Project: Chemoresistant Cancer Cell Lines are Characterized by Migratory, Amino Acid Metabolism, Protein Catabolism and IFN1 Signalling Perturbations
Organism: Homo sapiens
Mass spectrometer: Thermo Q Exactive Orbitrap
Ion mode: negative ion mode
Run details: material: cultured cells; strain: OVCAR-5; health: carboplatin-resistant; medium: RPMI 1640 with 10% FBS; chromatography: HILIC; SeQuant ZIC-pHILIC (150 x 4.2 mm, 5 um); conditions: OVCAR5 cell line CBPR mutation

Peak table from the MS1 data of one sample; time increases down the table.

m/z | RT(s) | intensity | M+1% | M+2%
641.7739 | 966 | 1.8e6 | - | -
820.7204 | 966 | 7.6e5 | - | -
659.8116 | 966 | 5.1e5 | - | -
555.8138 | 967 | 2.5e6 | - | -
661.7742 | 967 | 1.1e6 | - | -
586.8195 | 967 | 1.1e6 | - | -
608.7949 | 967 | 1.1e6 | - | -
694.7545 | 967 | 1.1e6 | - | -
597.8064 | 967 | 9.5e5 | - | -
747.7379 | 967 | 9.3e5 | - | -
681.7928 | 967 | 7.6e5 | - | -
502.8378 | 968 | 2.1e6 | - | -
290.8965 | 968 | 1.9e6 | - | -
637.7795 | 968 | 8.8e5 | - | -
566.8091 | 968 | 7.4e5 | - | -
800.7172 | 968 | 6.4e5 | - | -
617.8198 | 968 | 5.8e5 | - | -
472.3388 | 968 | 4.0e5 | - | -
988.6450 | 968 | 2.5e6 | - | -
198.9362 | 968 | 2.1e6 | - | -
544.8285 | 968 | 1.7e6 | - | -
630.7834 | 968 | 1.7e6 | - | -
343.8771 | 968 | 1.5e6 | - | -
438.8661 | 968 | 1.4e6 | - | -
1024.6214 | 968 | 1.3e6 | - | -
776.7164 | 968 | 1.1e6 | - | -
743.7362 | 968 | 9.5e5 | - | -
628.8103 | 968 | 9.4e5 | - | -
392.8545 | 968 | 7.7e5 | - | -
565.7929 | 968 | 7.4e5 | - | -
639.8011 | 968 | 7.4e5 | - | -
551.8251 | 968 | 7.1e5 | - | -
602.7854 | 968 | 6.3e5 | - | -
688.7922 | 968 | 5.7e5 | - | -
589.2949 | 968 | 5.6e5 | - | -
862.7150 | 968 | 5.1e5 | - | -
606.8275 | 968 | 5.1e5 | - | -
498.8136 | 968 | 5.0e5 | - | -
642.2770 | 968 | 4.8e5 | - | -
427.8735 | 968 | 3.7e5 | - | -
385.8680 | 969 | 1.7e6 | - | -
494.8017 | 969 | 1.5e6 | - | -
966.6633 | 969 | 1.4e6 | - | -
412.8411 | 969 | 1.1e6 | - | -
238.9285 | 969 | 1.1e6 | - | -
626.7894 | 969 | 1.1e6 | - | -
706.7301 | 969 | 1.0e6 | - | -
573.8069 | 969 | 9.7e5 | - | -
659.7626 | 969 | 9.2e5 | - | -
734.7754 | 969 | 8.0e5 | - | -
306.8769 | 969 | 7.2e5 | - | -
242.9260 | 969 | 5.9e5 | - | -
286.9157 | 969 | 5.5e5 | - | -
456.8534 | 969 | 5.2e5 | - | -
401.8485 | 969 | 5.1e5 | - | -
324.8848 | 969 | 4.2e5 | - | -
238.9101 | 970 | 2.5e6 | - | -
500.8163 | 970 | 2.4e6 | - | -
513.8285 | 970 | 2.3e6 | - | -
286.8892 | 970 | 2.2e6 | - | -
220.9178 | 970 | 2.2e6 | - | -
556.8014 | 970 | 2.0e6 | - | -
460.8472 | 970 | 2.0e6 | - | -
577.8016 | 970 | 2.0e6 | - | -
388.8377 | 970 | 1.6e6 | - | -
454.8323 | 970 | 1.5e6 | - | -
425.8536 | 970 | 1.4e6 | - | -
518.8042 | 970 | 1.4e6 | - | -
478.8349 | 970 | 1.3e6 | - | -
512.8121 | 970 | 1.1e6 | - | -
480.8542 | 970 | 1.1e6 | - | -
308.8844 | 970 | 1.1e6 | - | -
322.8661 | 970 | 1.0e6 | - | -
562.8168 | 970 | 9.6e5 | - | -
381.8401 | 970 | 9.4e5 | - | -
595.7898 | 970 | 8.6e5 | - | -
381.8630 | 970 | 8.6e5 | - | -
509.8350 | 970 | 8.3e5 | - | -
402.8322 | 970 | 8.2e5 | - | -
507.8110 | 970 | 8.2e5 | - | -
575.8299 | 970 | 7.9e5 | - | -
617.7714 | 970 | 6.9e5 | - | -
434.8223 | 970 | 6.7e5 | - | -
690.7565 | 970 | 6.3e5 | - | -
553.7981 | 970 | 6.2e5 | - | -
688.7417 | 970 | 6.2e5 | - | -
723.7322 | 970 | 5.8e5 | - | -
408.3662 | 970 | 5.0e5 | - | -
282.8736 | 970 | 4.9e5 | - | -
198.9174 | 970 | 4.1e5 | - | -
600.7655 | 971 | 2.4e6 | - | -
588.7926 | 971 | 2.3e6 | - | -
220.8999 | 971 | 1.7e6 | - | -
340.8765 | 971 | 1.5e6 | - | -
491.8466 | 971 | 1.5e6 | - | -
370.8510 | 971 | 1.5e6 | - | -
498.8461 | 971 | 1.5e6 | - | -
531.8149 | 971 | 1.2e6 | - | -
337.8636 | 971 | 1.0e6 | - | -
343.8935 | 971 | 9.1e5 | - | -
359.8587 | 971 | 8.8e5 | - | -
424.8142 | 971 | 8.3e5 | - | -
299.8792 | 971 | 8.1e5 | - | -
560.7960 | 971 | 7.7e5 | - | -
728.7117 | 971 | 6.4e5 | - | -
358.8681 | 971 | 6.0e5 | - | -
348.8684 | 971 | 5.9e5 | - | -
666.7583 | 971 | 5.5e5 | - | -
692.7828 | 971 | 4.7e5 | - | -
228.9006 | 971 | 4.3e5 | - | -
164.9570 | 971 | 4.0e5 | - | -
100.9949 | 971 | 4.0e5 | - | -
216.9280 | 972 | 2.4e6 | - | -
383.8617 | 972 | 2.1e6 | - | -
465.8225 | 972 | 1.3e6 | - | -
333.0586 | 972 | 1.3e6 | - | -
584.7954 | 972 | 1.3e6 | - | -
508.7967 | 972 | 1.2e6 | - | -
344.8745 | 972 | 1.2e6 | - | -
578.7840 | 972 | 1.2e6 | - | -
467.8433 | 972 | 1.2e6 | - | -
604.7818 | 972 | 1.1e6 | - | -
377.3658 | 972 | 1.1e6 | - | -
615.7981 | 972 | 8.8e5 | - | -
606.7812 | 972 | 8.2e5 | - | -
683.7653 | 972 | 7.4e5 | - | -
582.7789 | 972 | 6.0e5 | - | -
186.9386 | 972 | 4.5e5 | - | -
100.9722 | 972 | 3.4e5 | - | -
372.8741 | 973 | 1.3e6 | - | -
619.7936 | 973 | 8.5e5 | - | -
194.9461 | 973 | 8.2e5 | - | -
712.7426 | 973 | 7.0e5 | - | -
684.7491 | 973 | 6.6e5 | - | -
514.3304 | 973 | 6.4e5 | - | -
582.8253 | 973 | 4.2e5 | - | -
366.8765 | 973 | 4.0e5 | - | -
341.8704 | 974 | 2.5e6 | - | -
372.8559 | 974 | 1.2e6 | - | -
324.3839 | 974 | 9.6e5 | - | -
650.7899 | 974 | 7.5e5 | - | -
672.7713 | 974 | 7.3e5 | - | -
397.3624 | 974 | 7.2e5 | 59 | -
767.7393 | 974 | 6.9e5 | - | -
428.8562 | 974 | 4.0e5 | - | -
100.9924 | 974 | 3.9e5 | - | -
361.8798 | 974 | 3.8e5 | - | -
714.7588 | 975 | 1.1e6 | - | -
511.8558 | 975 | 5.6e5 | - | -
270.9002 | 975 | 5.1e5 | - | -
648.8212 | 975 | 4.4e5 | - | -
173.0063 | 975 | 4.2e5 | - | -
334.9276 | 975 | 4.1e5 | - | -
423.8316 | 976 | 4.9e5 | - | -
259.0219 | 976 | 4.4e5 | - | -
269.9271 | 976 | 4.0e5 | - | -
844.7242 | 976 | 3.6e5 | - | -
315.4016 | 976 | 3.0e5 | - | -
419.8573 | 977 | 7.1e5 | - | -
886.7241 | 977 | 5.2e5 | - | -
1036.6511 | 977 | 4.5e5 | - | -
176.0712 | 977 | 4.4e5 | - | -
166.9957 | 977 | 1.2e6 | - | -
101.0241 | 977 | 7.0e5 | - | -
430.3477 | 977 | 5.4e5 | - | -
228.9684 | 977 | 5.2e5 | - | -
493.8670 | 977 | 5.0e5 | - | -
390.3780 | 977 | 4.9e5 | - | -
758.7752 | 977 | 4.1e5 | - | -
323.9020 | 977 | 4.0e5 | - | -
362.8901 | 977 | 3.6e5 | - | -
163.9937 | 977 | 3.3e5 | - | -
476.8633 | 977 | 2.7e5 | - | -
674.7958 | 978 | 5.7e5 | - | -
548.8257 | 978 | 4.6e5 | - | -
931.6899 | 978 | 4.0e5 | - | -
355.3832 | 978 | 2.9e5 | - | -
272.9602 | 979 | 6.4e5 | - | -
312.9519 | 979 | 5.2e5 | - | -
736.7972 | 979 | 5.0e5 | - | -
771.7406 | 979 | 4.6e5 | - | -
564.8331 | 979 | 3.9e5 | - | -
272.9366 | 979 | 3.8e5 | - | -
826.7307 | 979 | 3.6e5 | - | -
507.8359 | 980 | 1.1e6 | - | -
206.9881 | 980 | 6.9e5 | - | -
681.7934 | 980 | 4.7e5 | - | -
294.9372 | 981 | 4.8e5 | - | -
162.9854 | 981 | 3.7e5 | - | -
162.9456 | 981 | 3.6e5 | - | -
283.2639 | 982 | 5.2e5 | - | -
272.9058 | 982 | 3.8e5 | - | -
484.8823 | 982 | 2.5e5 | - | -
228.9759 | 983 | 5.8e5 | - | -
188.9726 | 983 | 4.8e5 | - | -
376.8866 | 983 | 3.6e5 | - | -
140.9719 | 983 | 3.1e5 | - | -
123.8975 | 984 | 2.4e5 | - | -
96.9878 | 985 | 1.4e6 | - | -
205.8215 | 985 | 4.0e5 | - | -
168.9903 | 985 | 2.8e5 | - | -
694.8080 | 987 | 5.9e5 | - | -
305.7625 | 987 | 5.6e5 | - | -
112.9854 | 987 | 3.6e5 | - | -
652.7856 | 987 | 2.9e5 | - | -
362.8911 | 987 | 2.5e5 | - | -
377.3657 | 987 | 5.1e5 | - | -
162.9413 | 987 | 2.7e5 | - | -
205.8671 | 987 | 2.4e5 | - | -
683.8138 | 988 | 3.9e5 | - | -
100.9729 | 990 | 3.9e5 | - | -
372.8736 | 991 | 3.4e5 | - | -
276.7984 | 991 | 2.7e5 | - | -
188.9563 | 992 | 4.0e5 | - | -
160.8489 | 992 | 2.5e5 | - | -
337.3953 | 992 | 2.4e5 | - | -
221.7888 | 993 | 2.7e5 | - | -
100.9922 | 993 | 2.4e5 | - | -
330.9119 | 994 | 6.9e5 | - | -
366.9235 | 994 | 5.6e5 | - | -
136.9852 | 994 | 5.3e5 | - | -
260.0229 | 994 | 4.8e5 | - | -
132.9968 | 995 | 8.0e5 | - | -
671.0103 | 995 | 5.0e5 | - | -
420.9566 | 995 | 3.8e5 | - | -
409.9658 | 995 | 3.7e5 | - | -
394.8865 | 995 | 3.2e5 | - | -
436.8746 | 996 | 4.6e5 | - | -
218.8277 | 996 | 3.9e5 | - | -
124.9050 | 996 | 2.6e5 | - | -
407.6559 | 996 | 2.4e5 | - | -
194.9882 | 997 | 2.2e6 | - | -
260.9600 | 997 | 1.8e6 | - | -
282.0198 | 997 | 1.4e6 | 24 | -
232.9099 | 997 | 1.3e6 | - | -
609.0102 | 997 | 1.3e6 | 24 | -
403.6605 | 997 | 1.2e6 | - | -
300.9523 | 997 | 9.2e5 | - | -
350.9101 | 997 | 6.7e5 | - | -
383.8956 | 997 | 6.7e5 | - | -
321.8424 | 997 | 6.0e5 | - | -
301.7667 | 997 | 5.2e5 | - | -
431.9472 | 997 | 4.0e5 | - | -
406.9161 | 997 | 3.5e5 | - | -
100.9975 | 997 | 3.4e5 | - | -
378.9650 | 997 | 3.1e5 | - | -
205.8660 | 997 | 3.1e5 | - | -
274.9545 | 997 | 2.8e5 | - | -
238.9779 | 997 | 2.6e5 | - | -
180.9257 | 997 | 1.5e6 | - | -
472.8876 | 997 | 5.6e5 | - | -
318.7234 | 997 | 4.5e5 | - | -
216.9960 | 997 | 4.5e5 | - | -
98.9666 | 997 | 4.5e5 | - | -
462.9480 | 997 | 3.6e5 | - | -
473.9379 | 997 | 3.2e5 | - | -
587.0282 | 998 | 2.7e6 | 21 | -
230.9121 | 998 | 1.7e6 | - | -
630.9916 | 998 | 6.1e5 | - | -
116.0067 | 998 | 4.3e5 | - | -
229.7902 | 998 | 3.8e5 | - | -
319.8444 | 998 | 3.6e5 | - | -
344.9420 | 998 | 2.6e5 | - | -
714.9743 | 999 | 4.3e5 | - | -
405.6583 | 1000 | 6.4e5 | - | -
649.0026 | 1000 | 3.2e5 | - | -
311.0969 | 1000 | 3.2e5 | - | -
289.1148 | 1001 | 5.8e5 | - | -
216.8299 | 1002 | 2.1e6 | - | -
401.6627 | 1002 | 1.1e6 | - | -
399.6648 | 1002 | 6.0e5 | - | -
472.6296 | 1002 | 4.3e5 | - | -
588.7926 | 1002 | 2.8e5 | - | -
118.8967 | 1003 | 2.0e6 | - | -
476.6252 | 1004 | 2.8e5 | - | -
303.7647 | 1005 | 8.8e5 | - | -
96.9353 | 1005 | 5.1e5 | - | -
402.9940 | 1006 | 4.2e5 | - | -
271.9995 | 1012 | 7.9e5 | - | -
549.9503 | 1012 | 5.7e5 | 24 | -
114.0558 | 1012 | 2.6e5 | - | -
527.9676 | 1013 | 1.3e6 | - | -
293.9815 | 1013 | 2.6e5 | - | -
425.0794 | 1015 | 6.4e5 | - | -
189.0513 | 1016 | 7.2e5 | - | -
134.8757 | 1016 | 2.7e5 | - | -
263.4748 | 1017 | 3.3e5 | - | -
252.4900 | 1017 | 2.7e5 | - | -
426.0212 | 1017 | 5.6e5 | - | -
275.0881 | 1017 | 5.5e5 | - | -
156.9427 | 1018 | 2.8e5 | - | -
259.0219 | 1019 | 1.7e6 | - | -
330.6619 | 1020 | 3.1e5 | - | -
203.8688 | 1020 | 2.3e5 | - | -
134.8690 | 1021 | 5.8e5 | - | -
165.0189 | 1024 | 2.8e5 | - | -
219.5622 | 1024 | 2.4e5 | - | -
440.1312 | 1027 | 3.2e5 | 26 | -
303.0827 | 1028 | 1.1e6 | 17 | -
205.8665 | 1028 | 2.4e5 | - | -
655.1080 | 1032 | 3.0e5 | 34 | -
307.0016 | 1033 | 2.7e5 | - | -
695.0396 | 1033 | 2.3e5 | 61 | 69
306.0762 | 1034 | 1.0e6 | - | -
276.9540 | 1034 | 9.6e5 | - | -
219.0480 | 1034 | 7.2e5 | - | -
251.9600 | 1034 | 4.8e5 | - | -
283.8008 | 1034 | 3.3e5 | - | -
161.0452 | 1035 | 1.5e6 | 8 | -
299.0144 | 1035 | 1.2e6 | - | -
633.1252 | 1035 | 1.1e6 | 30 | 14
241.0301 | 1035 | 1.1e6 | - | -
154.0619 | 1035 | 8.4e5 | - | -
278.9517 | 1035 | 7.4e5 | - | -
217.0294 | 1035 | 4.6e5 | - | -
320.9963 | 1035 | 4.4e5 | - | -
342.9778 | 1035 | 2.6e5 | - | -
125.0241 | 1035 | 2.6e5 | - | -
87.0084 | 1035 | 2.5e5 | - | -
674.0574 | 1036 | 7.2e5 | - | -
672.0570 | 1036 | 6.4e5 | - | -
285.0198 | 1036 | 6.0e5 | - | -
367.1048 | 1036 | 3.9e5 | - | -
253.9577 | 1036 | 3.6e5 | - | -
336.0250 | 1036 | 3.5e5 | - | -
293.7699 | 1036 | 3.4e5 | - | -
277.0324 | 1037 | 7.1e5 | - | -
242.0515 | 1037 | 6.5e5 | - | -
245.0272 | 1037 | 5.9e5 | - | -
487.3044 | 1037 | 4.5e5 | - | -
179.0295 | 1037 | 3.4e5 | - | -
195.0506 | 1037 | 2.4e5 | - | -
146.0537 | 1037 | 2.3e5 | - | -
194.8681 | 1038 | 1.4e6 | - | -
215.0323 | 1038 | 1.4e6 | 8 | -
675.0545 | 1038 | 1.1e6 | 39 | 49
285.7988 | 1038 | 3.5e5 | - | -
179.0426 | 1038 | 3.4e5 | - | -
223.0454 | 1038 | 2.3e5 | - | -
673.0576 | 1038 | 1.4e6 | - | -
371.2178 | 1038 | 8.4e5 | 25 | -
740.4962 | 1038 | 5.2e5 | 32 | -
677.4949 | 1038 | 5.2e5 | - | -
338.0658 | 1038 | 2.8e5 | - | -
175.0356 | 1039 | 8.9e5 | - | -
371.5375 | 1039 | 5.8e5 | - | -
179.0231 | 1039 | 2.5e5 | - | -
739.4961 | 1040 | 6.6e5 | - | -
132.0300 | 1040 | 3.8e5 | - | -
128.0350 | 1040 | 2.6e5 | - | -
514.3258 | 1041 | 9.9e5 | - | -
744.0831 | 1041 | 4.8e5 | - | -
402.0101 | 1041 | 2.5e5 | - | -
515.3281 | 1044 | 3.0e5 | - | -
94.9803 | 1045 | 2.5e6 | - | -
184.9852 | 1046 | 7.0e5 | - | -
323.6937 | 1049 | 2.4e5 | - | -
289.0674 | 1050 | 3.3e5 | - | -
334.8955 | 1052 | 3.7e5 | - | -
264.9079 | 1052 | 3.4e5 | - | -
94.9803 | 1054 | 2.5e6 | - | -
241.0115 | 1055 | 3.9e5 | - | -
172.9575 | 1055 | 3.6e5 | - | -
159.8865 | 1055 | 3.0e5 | - | -
385.6950 | 1058 | 2.6e6 | - | -
389.6908 | 1058 | 2.7e5 | - | -
275.0882 | 1058 | 2.7e5 | - | -
260.8917 | 1059 | 2.4e5 | - | -
94.9804 | 1061 | 2.6e6 | - | -
302.1465 | 1064 | 6.0e5 | - | -
236.0230 | 1064 | 3.5e5 | - | -
130.0871 | 1066 | 1.9e6 | 8 | -
300.7582 | 1066 | 4.2e5 | - | -
98.9335 | 1066 | 4.2e5 | - | -
381.6990 | 1068 | 1.6e6 | - | -
474.6276 | 1068 | 5.3e5 | - | -
161.8842 | 1069 | 2.4e5 | - | -
94.9804 | 1072 | 2.5e6 | - | -
387.6929 | 1073 | 1.2e6 | - | -
261.0725 | 1073 | 5.8e5 | - | -
247.0568 | 1074 | 7.7e5 | 15 | -
588.0737 | 1074 | 4.3e5 | 32 | -
198.1054 | 1076 | 3.2e5 | - | -
240.8894 | 1079 | 2.5e5 | - | -
332.6593 | 1080 | 8.5e5 | - | -
204.9129 | 1082 | 5.8e5 | - | -
244.9054 | 1082 | 2.6e5 | - | -
174.9181 | 1082 | 2.6e5 | - | -
94.9804 | 1083 | 2.4e6 | - | -
225.1605 | 1084 | 2.6e6 | - | -
214.7976 | 1084 | 1.7e6 | - | -
238.7560 | 1084 | 8.7e5 | - | -
96.9353 | 1084 | 8.4e5 | - | -
330.6619 | 1084 | 8.1e5 | - | -
334.6571 | 1084 | 5.8e5 | - | -
166.9748 | 1084 | 3.6e5 | - | -
260.8794 | 1084 | 2.5e5 | - | -
199.1700 | 1086 | 2.7e5 | - | -
94.9803 | 1087 | 2.6e6 | - | -
256.8632 | 1089 | 2.5e5 | - | -
